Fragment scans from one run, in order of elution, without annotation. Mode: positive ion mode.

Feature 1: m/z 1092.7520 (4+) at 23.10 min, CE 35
1036.375|12%
1047.200|8%
1051.790|9%
1053.199|26%
1055.839|26%
1057.525|23%
1060.146|29%
1064.637|37%
1358.626|8%
1369.656|10%
1375.555|26%
1376.353|8%
1381.260|48%
1407.462|11%
1413.338|40%
1418.416|17%
1419.041|100%
1419.658|29%

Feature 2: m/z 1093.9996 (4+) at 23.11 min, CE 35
1032.488|6%
1049.281|6%
1053.698|11%
1056.126|14%
1057.966|13%
1060.791|16%
1065.124|28%
1329.792|6%
1348.073|6%
1364.821|8%
1370.016|7%
1375.699|10%
1376.299|13%
1381.611|33%
1382.276|12%
1413.371|14%
1414.034|16%
1419.552|100%

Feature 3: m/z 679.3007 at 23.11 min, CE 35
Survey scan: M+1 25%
401.267|5%
464.190|18%
490.217|15%
508.104|9%
522.153|69%
603.210|5%
611.157|7%
629.234|15%
643.171|31%
647.207|100%
661.147|8%

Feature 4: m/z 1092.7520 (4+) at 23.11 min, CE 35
989.019|8%
1048.704|12%
1052.875|30%
1055.261|18%
1057.305|34%
1059.975|35%
1064.201|26%
1341.690|11%
1346.895|8%
1352.513|9%
1364.222|16%
1369.303|8%
1375.060|16%
1380.876|42%
1401.755|10%
1406.504|8%
1412.849|39%
1418.578|100%

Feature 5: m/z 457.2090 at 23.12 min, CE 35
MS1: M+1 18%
133.154|9%
151.120|6%
171.064|6%
191.219|53%
195.210|7%
196.134|9%
209.206|100%
235.260|9%
277.192|8%
295.124|9%
324.721|6%
337.140|8%
392.950|8%
397.123|7%
414.251|10%
420.986|11%
429.135|8%
439.058|54%

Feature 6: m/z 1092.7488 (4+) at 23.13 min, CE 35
1036.279|9%
1048.875|8%
1053.240|14%
1055.908|8%
1057.246|18%
1060.008|50%
1064.466|30%
1326.185|7%
1343.330|11%
1369.399|9%
1375.942|9%
1380.886|31%
1381.521|26%
1385.322|7%
1401.598|8%
1412.985|30%
1413.703|13%
1419.019|100%

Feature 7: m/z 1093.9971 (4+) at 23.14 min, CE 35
1027.929|9%
1032.174|10%
1053.514|13%
1056.121|18%
1057.802|20%
1060.556|27%
1064.930|32%
1364.367|7%
1370.325|7%
1376.087|16%
1381.551|32%
1382.351|9%
1410.129|7%
1413.201|7%
1413.887|21%
1418.905|8%
1419.552|100%
1420.441|9%

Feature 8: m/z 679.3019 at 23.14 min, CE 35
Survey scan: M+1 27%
401.107|4%
464.248|17%
490.150|14%
508.095|7%
522.166|75%
603.156|6%
611.204|7%
619.232|5%
629.252|16%
643.148|43%
647.208|100%
661.094|9%

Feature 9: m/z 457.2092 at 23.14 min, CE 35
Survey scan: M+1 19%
151.140|10%
191.195|58%
209.188|100%
351.185|5%
421.019|8%
439.127|15%

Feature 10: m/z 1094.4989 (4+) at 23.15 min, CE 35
1036.404|4%
1049.609|8%
1052.164|8%
1053.683|12%
1056.256|12%
1058.083|7%
1060.744|23%
1061.493|5%
1065.178|19%
1344.586|10%
1364.955|6%
1371.219|5%
1376.277|13%
1381.744|23%
1382.518|23%
1408.014|9%
1414.104|26%
1419.848|100%

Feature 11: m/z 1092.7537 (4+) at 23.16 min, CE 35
1031.970|12%
1035.717|6%
1048.790|7%
1051.024|7%
1053.348|9%
1055.689|11%
1057.397|20%
1060.051|38%
1064.492|33%
1347.807|7%
1369.531|14%
1375.420|17%
1376.287|6%
1381.162|50%
1412.938|26%
1413.782|7%
1418.648|100%
1419.354|41%

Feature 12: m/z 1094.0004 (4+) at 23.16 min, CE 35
1018.228|6%
1049.213|11%
1051.577|7%
1053.412|13%
1056.004|22%
1057.733|18%
1060.448|20%
1061.061|10%
1064.989|18%
1332.332|7%
1338.440|7%
1358.752|8%
1364.391|8%
1370.242|10%
1375.793|16%
1381.510|32%
1413.737|19%
1419.449|100%

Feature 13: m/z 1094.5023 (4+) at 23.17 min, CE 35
1049.166|11%
1052.023|11%
1053.760|29%
1056.174|17%
1056.847|19%
1058.080|32%
1060.680|39%
1065.157|44%
1330.019|11%
1365.278|13%
1370.470|15%
1376.253|29%
1376.947|14%
1381.933|69%
1382.598|28%
1414.052|45%
1419.581|100%
1420.194|97%

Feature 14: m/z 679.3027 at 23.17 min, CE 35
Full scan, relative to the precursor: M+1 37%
401.161|5%
464.348|18%
490.246|16%
507.949|8%
522.142|87%
611.282|6%
619.255|4%
629.253|18%
643.172|47%
647.203|100%
661.184|10%

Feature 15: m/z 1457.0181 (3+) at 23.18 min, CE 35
1360.409|6%
1365.788|6%
1371.797|6%
1374.736|6%
1375.361|7%
1376.055|6%
1381.100|8%
1395.564|4%
1398.350|5%
1401.007|10%
1401.865|9%
1403.712|9%
1407.043|15%
1407.676|9%
1409.632|24%
1412.405|6%
1413.217|63%
1418.871|100%

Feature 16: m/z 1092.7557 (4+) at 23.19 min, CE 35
1019.043|8%
1024.815|8%
1031.625|8%
1036.309|7%
1038.847|8%
1051.421|12%
1053.590|8%
1055.469|8%
1057.287|12%
1060.009|35%
1064.466|34%
1343.448|8%
1364.787|7%
1375.296|22%
1381.260|49%
1413.003|23%
1413.777|16%
1418.970|100%

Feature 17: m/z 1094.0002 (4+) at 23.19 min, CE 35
1036.697|7%
1051.852|9%
1053.295|20%
1056.219|15%
1057.911|13%
1060.581|22%
1064.880|30%
1338.588|9%
1344.270|13%
1370.217|10%
1376.112|29%
1381.089|9%
1381.706|43%
1382.386|11%
1409.983|6%
1413.786|30%
1419.450|100%
1420.288|16%

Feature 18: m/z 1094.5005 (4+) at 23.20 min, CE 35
1049.593|14%
1052.049|12%
1056.478|25%
1057.775|13%
1060.488|11%
1061.246|17%
1065.089|47%
1065.827|11%
1338.654|9%
1353.488|9%
1365.387|7%
1371.021|9%
1376.212|15%
1377.214|10%
1382.084|41%
1408.249|8%
1413.867|31%
1419.775|100%

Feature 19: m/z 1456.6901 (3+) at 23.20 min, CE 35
1343.423|11%
1365.932|9%
1366.806|10%
1375.305|9%
1380.842|26%
1381.682|11%
1389.387|8%
1395.752|13%
1401.351|17%
1403.452|8%
1404.414|9%
1407.108|26%
1409.465|9%
1412.870|33%
1413.542|11%
1418.979|100%
1419.833|10%
1439.125|8%

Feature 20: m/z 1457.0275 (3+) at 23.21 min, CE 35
1303.613|6%
1352.778|6%
1353.851|6%
1356.104|6%
1365.544|6%
1368.938|13%
1374.815|15%
1380.543|11%
1389.197|6%
1394.710|7%
1397.472|8%
1400.520|6%
1403.403|8%
1406.844|23%
1409.370|10%
1412.598|60%
1417.831|8%
1418.541|100%

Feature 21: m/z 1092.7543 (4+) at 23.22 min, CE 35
1025.050|10%
1031.731|14%
1036.336|8%
1048.673|11%
1053.205|8%
1055.772|18%
1057.376|18%
1060.041|40%
1064.520|25%
1364.651|10%
1375.176|17%
1375.865|8%
1380.877|17%
1381.497|31%
1407.232|14%
1413.120|36%
1418.485|10%
1419.086|100%

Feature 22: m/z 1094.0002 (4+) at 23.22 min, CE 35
1032.420|8%
1036.493|7%
1053.733|12%
1056.032|20%
1056.819|9%
1057.865|16%
1060.106|6%
1060.708|13%
1064.916|30%
1344.259|8%
1365.416|7%
1370.391|6%
1375.801|20%
1376.708|7%
1381.709|39%
1413.591|19%
1419.414|100%
1420.453|7%

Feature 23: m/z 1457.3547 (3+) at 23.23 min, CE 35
1232.842|11%
1341.772|17%
1343.558|11%
1354.370|12%
1369.682|17%
1371.476|18%
1375.246|38%
1380.563|38%
1381.260|27%
1397.958|11%
1400.919|13%
1403.345|13%
1406.771|45%
1409.125|15%
1412.537|56%
1413.228|53%
1418.380|92%
1419.051|100%

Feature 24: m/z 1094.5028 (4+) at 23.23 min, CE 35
1036.993|8%
1052.955|5%
1053.872|12%
1056.294|16%
1058.265|11%
1060.765|26%
1061.572|5%
1064.987|34%
1365.499|8%
1370.713|9%
1376.259|15%
1381.964|23%
1382.720|18%
1408.124|21%
1410.355|7%
1413.716|20%
1414.507|16%
1419.804|100%

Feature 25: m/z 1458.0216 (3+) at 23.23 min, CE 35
1323.174|12%
1332.511|11%
1347.569|14%
1370.171|20%
1375.203|12%
1381.763|24%
1394.532|11%
1395.751|20%
1398.808|14%
1401.228|18%
1401.904|11%
1404.100|23%
1407.161|12%
1407.940|22%
1409.718|11%
1413.105|58%
1418.989|100%
1419.706|37%

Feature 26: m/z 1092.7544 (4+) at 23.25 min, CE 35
1031.736|10%
1046.806|8%
1048.833|8%
1051.453|9%
1052.903|7%
1056.053|12%
1057.431|8%
1060.158|27%
1064.526|51%
1337.256|6%
1369.194|12%
1374.694|7%
1375.503|17%
1381.193|42%
1400.635|9%
1406.868|11%
1413.068|29%
1418.905|100%

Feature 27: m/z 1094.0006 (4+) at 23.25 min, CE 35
1032.099|11%
1036.670|9%
1053.498|14%
1056.202|14%
1057.910|9%
1060.428|40%
1064.831|22%
1344.223|8%
1364.962|10%
1370.105|6%
1376.062|16%
1381.757|36%
1408.368|6%
1410.107|7%
1413.337|11%
1413.941|16%
1419.505|100%
1420.310|10%

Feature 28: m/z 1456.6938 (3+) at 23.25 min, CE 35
1278.971|8%
1336.836|6%
1360.207|10%
1369.061|8%
1369.914|7%
1375.007|16%
1380.713|18%
1395.411|11%
1398.090|9%
1401.181|8%
1403.298|18%
1407.089|28%
1408.883|9%
1409.600|10%
1412.730|46%
1413.369|23%
1418.635|100%
1436.035|7%

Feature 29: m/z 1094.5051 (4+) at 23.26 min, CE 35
1049.166|8%
1054.030|11%
1056.255|13%
1058.243|12%
1060.697|36%
1061.438|10%
1065.188|38%
1338.579|8%
1370.709|10%
1372.600|9%
1376.298|24%
1381.911|44%
1382.644|20%
1408.235|9%
1413.795|29%
1414.851|8%
1419.672|100%
1420.387|37%

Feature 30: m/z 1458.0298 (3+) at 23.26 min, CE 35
1285.545|7%
1347.975|6%
1360.594|7%
1366.566|8%
1369.852|13%
1370.532|10%
1375.287|11%
1381.180|19%
1382.053|8%
1396.010|6%
1397.799|7%
1404.206|18%
1407.425|19%
1408.158|6%
1409.660|14%
1413.302|49%
1419.005|100%
1420.047|9%

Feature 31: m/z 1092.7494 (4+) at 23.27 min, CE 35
1051.457|8%
1053.034|15%
1057.092|10%
1059.865|21%
1060.524|9%
1064.391|33%
1332.196|6%
1337.546|6%
1343.586|5%
1369.536|7%
1375.307|20%
1375.953|8%
1381.013|27%
1403.561|6%
1407.111|6%
1412.913|23%
1418.891|100%
1419.891|6%

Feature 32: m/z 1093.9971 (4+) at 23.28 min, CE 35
1032.400|12%
1049.376|12%
1053.562|12%
1056.157|23%
1057.799|11%
1060.331|31%
1064.785|39%
1065.465|10%
1347.929|8%
1358.951|15%
1370.284|13%
1375.966|18%
1381.694|51%
1407.970|9%
1413.305|20%
1413.917|17%
1419.191|70%
1419.900|100%

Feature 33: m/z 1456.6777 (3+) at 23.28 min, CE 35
1264.777|5%
1318.930|5%
1368.996|8%
1371.253|8%
1375.181|9%
1375.789|5%
1380.839|27%
1397.985|7%
1400.856|6%
1403.244|10%
1406.868|27%
1407.518|7%
1409.057|13%
1412.360|12%
1413.033|48%
1418.676|100%
1419.760|5%
1935.676|6%

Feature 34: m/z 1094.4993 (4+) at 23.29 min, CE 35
1032.424|13%
1036.442|9%
1049.615|8%
1053.814|17%
1056.336|21%
1058.232|7%
1060.798|25%
1061.633|6%
1065.053|21%
1065.734|7%
1338.160|6%
1365.651|9%
1370.350|10%
1375.938|15%
1382.007|29%
1413.807|15%
1419.795|100%
1420.776|8%

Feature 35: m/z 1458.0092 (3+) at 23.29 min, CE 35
1281.410|5%
1348.310|5%
1351.474|6%
1366.584|5%
1372.340|5%
1373.392|5%
1381.257|19%
1398.448|10%
1401.798|7%
1404.546|11%
1407.199|6%
1407.829|12%
1409.718|8%
1413.173|25%
1413.882|20%
1419.175|100%
1935.907|5%
1947.850|5%

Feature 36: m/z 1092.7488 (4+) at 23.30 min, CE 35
1031.681|12%
1053.240|10%
1055.441|13%
1056.043|14%
1057.367|23%
1060.128|37%
1064.508|26%
1075.327|8%
1369.212|10%
1375.318|27%
1381.196|43%
1403.400|8%
1407.008|10%
1409.853|9%
1412.731|10%
1413.615|15%
1418.486|45%
1419.117|100%

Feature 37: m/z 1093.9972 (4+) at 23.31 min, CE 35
1029.778|16%
1036.804|13%
1053.570|14%
1056.111|15%
1057.026|11%
1057.983|13%
1060.732|32%
1065.175|49%
1344.844|10%
1348.394|9%
1375.921|14%
1376.537|9%
1381.521|36%
1382.209|40%
1413.601|17%
1414.681|12%
1419.140|48%
1419.842|100%

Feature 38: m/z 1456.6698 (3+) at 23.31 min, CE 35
1285.083|7%
1362.555|5%
1364.445|6%
1366.122|11%
1369.236|14%
1374.469|8%
1375.278|10%
1381.299|13%
1385.888|7%
1395.279|6%
1398.176|10%
1401.437|11%
1403.951|17%
1406.985|21%
1407.663|7%
1409.161|8%
1412.964|62%
1418.889|100%

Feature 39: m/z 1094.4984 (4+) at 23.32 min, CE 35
1049.910|12%
1052.052|7%
1053.739|12%
1056.307|19%
1058.175|11%
1060.412|7%
1061.055|30%
1065.066|28%
1359.336|5%
1370.493|6%
1376.324|10%
1382.001|38%
1382.799|14%
1408.825|6%
1410.116|6%
1414.062|21%
1419.305|15%
1419.940|100%

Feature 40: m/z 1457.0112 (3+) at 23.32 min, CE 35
1331.641|6%
1336.897|6%
1337.642|8%
1354.228|8%
1363.816|6%
1369.210|12%
1374.633|11%
1375.374|10%
1380.943|16%
1397.655|6%
1400.579|10%
1401.567|6%
1403.147|12%
1406.816|20%
1412.496|53%
1413.290|13%
1418.524|100%
1424.320|6%

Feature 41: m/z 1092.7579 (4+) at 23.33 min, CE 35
1025.224|12%
1031.962|14%
1048.914|9%
1053.219|14%
1055.845|24%
1057.529|18%
1060.129|25%
1064.578|48%
1309.696|9%
1332.177|10%
1375.024|18%
1375.699|14%
1380.894|19%
1381.497|50%
1406.937|11%
1407.611|9%
1413.010|48%
1418.974|100%

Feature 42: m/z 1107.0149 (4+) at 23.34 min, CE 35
1013.416|6%
1043.403|7%
1062.964|11%
1065.928|6%
1067.146|6%
1069.967|28%
1071.706|9%
1074.317|28%
1078.590|27%
1356.885|6%
1383.585|5%
1388.350|7%
1394.306|8%
1400.145|25%
1419.079|7%
1419.712|14%
1432.049|17%
1437.850|100%

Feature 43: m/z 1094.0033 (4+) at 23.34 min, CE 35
1049.267|14%
1051.828|9%
1053.808|9%
1056.387|26%
1057.977|13%
1060.517|33%
1065.086|40%
1343.910|8%
1348.603|8%
1367.533|8%
1376.071|23%
1381.379|14%
1381.998|23%
1408.504|9%
1413.556|10%
1414.239|10%
1419.036|15%
1419.754|100%

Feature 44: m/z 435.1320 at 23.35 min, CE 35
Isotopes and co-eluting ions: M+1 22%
273.081|100%

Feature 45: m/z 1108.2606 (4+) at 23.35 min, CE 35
1046.520|7%
1050.745|6%
1063.560|9%
1067.715|9%
1070.384|19%
1072.127|16%
1075.066|22%
1079.211|23%
1383.394|5%
1389.255|6%
1395.083|14%
1400.578|33%
1401.278|16%
1420.207|9%
1426.802|6%
1432.368|13%
1433.161|9%
1438.466|100%

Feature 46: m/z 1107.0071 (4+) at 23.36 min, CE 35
1065.354|7%
1067.307|8%
1070.237|12%
1071.591|9%
1074.093|10%
1074.726|12%
1078.778|23%
1360.518|9%
1366.462|7%
1377.787|6%
1382.530|7%
1388.290|8%
1394.130|11%
1400.241|30%
1419.558|8%
1426.284|10%
1432.162|6%
1437.897|100%

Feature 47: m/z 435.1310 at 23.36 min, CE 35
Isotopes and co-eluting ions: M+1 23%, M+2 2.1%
273.105|100%

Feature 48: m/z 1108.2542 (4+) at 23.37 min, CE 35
1065.465|5%
1066.231|6%
1067.949|12%
1070.467|19%
1071.786|10%
1072.409|6%
1074.672|33%
1075.372|7%
1079.159|37%
1381.431|6%
1383.902|5%
1394.738|11%
1395.503|12%
1400.153|7%
1400.803|31%
1420.143|6%
1432.547|16%
1438.473|100%

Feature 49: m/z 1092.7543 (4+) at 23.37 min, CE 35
1031.689|7%
1036.370|6%
1049.030|13%
1053.303|18%
1055.834|11%
1060.375|34%
1064.591|16%
1343.627|9%
1347.480|7%
1369.988|10%
1375.654|12%
1379.486|7%
1381.258|39%
1381.992|8%
1409.929|7%
1413.817|7%
1418.475|9%
1419.261|100%

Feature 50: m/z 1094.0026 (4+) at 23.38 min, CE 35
1023.957|8%
1028.114|8%
1032.237|8%
1049.245|8%
1053.480|12%
1056.210|12%
1057.928|14%
1060.318|21%
1060.930|11%
1064.954|34%
1370.223|10%
1376.046|21%
1381.159|9%
1381.879|36%
1382.776|8%
1402.251|7%
1413.551|26%
1419.696|100%

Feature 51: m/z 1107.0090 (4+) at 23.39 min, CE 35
1046.050|7%
1058.487|7%
1062.590|6%
1067.346|11%
1069.905|19%
1071.565|14%
1074.285|30%
1078.699|33%
1347.539|7%
1362.424|6%
1394.356|20%
1400.190|35%
1419.431|11%
1426.465|8%
1428.946|6%
1431.828|23%
1432.509|7%
1437.870|100%

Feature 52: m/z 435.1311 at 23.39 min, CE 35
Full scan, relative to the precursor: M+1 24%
273.086|100%

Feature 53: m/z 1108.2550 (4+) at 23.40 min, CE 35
1037.757|5%
1046.656|4%
1050.905|7%
1063.365|6%
1067.753|9%
1070.418|19%
1072.105|10%
1074.851|26%
1079.083|26%
1367.205|4%
1378.404|4%
1388.915|7%
1389.730|5%
1395.165|14%
1399.937|4%
1400.776|33%
1432.672|17%
1438.471|100%

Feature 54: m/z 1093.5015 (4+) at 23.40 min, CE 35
1053.330|14%
1055.291|5%
1055.973|9%
1057.483|15%
1060.205|24%
1064.211|5%
1064.852|13%
1343.538|5%
1369.276|6%
1370.046|6%
1375.492|12%
1376.342|6%
1381.298|42%
1385.091|4%
1412.621|6%
1413.329|20%
1419.033|100%

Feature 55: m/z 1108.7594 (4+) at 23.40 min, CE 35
1046.575|9%
1051.277|10%
1064.147|7%
1067.799|9%
1068.408|12%
1070.696|27%
1072.224|13%
1075.116|54%
1079.394|33%
1384.384|12%
1389.544|12%
1395.224|23%
1401.234|65%
1420.363|8%
1432.849|16%
1433.662|11%
1438.478|59%
1439.107|100%

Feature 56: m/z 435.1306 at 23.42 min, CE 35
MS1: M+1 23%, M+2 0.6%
273.071|100%

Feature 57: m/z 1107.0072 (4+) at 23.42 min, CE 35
1028.208|8%
1039.275|15%
1062.847|9%
1065.520|17%
1067.497|15%
1069.965|31%
1071.670|10%
1074.233|47%
1078.716|33%
1278.104|8%
1388.608|17%
1394.156|13%
1400.112|37%
1426.475|8%
1431.905|20%
1432.729|13%
1437.410|31%
1438.058|100%

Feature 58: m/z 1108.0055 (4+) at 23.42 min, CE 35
1046.734|9%
1067.782|11%
1069.893|13%
1070.618|23%
1072.148|15%
1074.325|15%
1074.958|19%
1079.090|30%
1357.431|7%
1362.695|13%
1394.550|11%
1400.054|10%
1400.889|45%
1420.218|9%
1426.789|9%
1432.306|16%
1433.039|9%
1438.194|100%

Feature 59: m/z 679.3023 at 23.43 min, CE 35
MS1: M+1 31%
401.199|5%
464.202|17%
490.121|14%
508.106|10%
522.113|30%
603.208|5%
611.177|5%
629.165|14%
643.133|7%
647.216|100%
661.118|4%

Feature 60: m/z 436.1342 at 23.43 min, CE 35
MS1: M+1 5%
273.182|45%
274.118|100%

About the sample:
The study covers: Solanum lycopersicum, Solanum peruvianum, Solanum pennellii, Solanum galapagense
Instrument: LTQ-FT (Thermo Fisher Scientific)
Sample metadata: organism: Solanum pimpinellifolium; tissue: fruit; cultivar: LA1589
Title: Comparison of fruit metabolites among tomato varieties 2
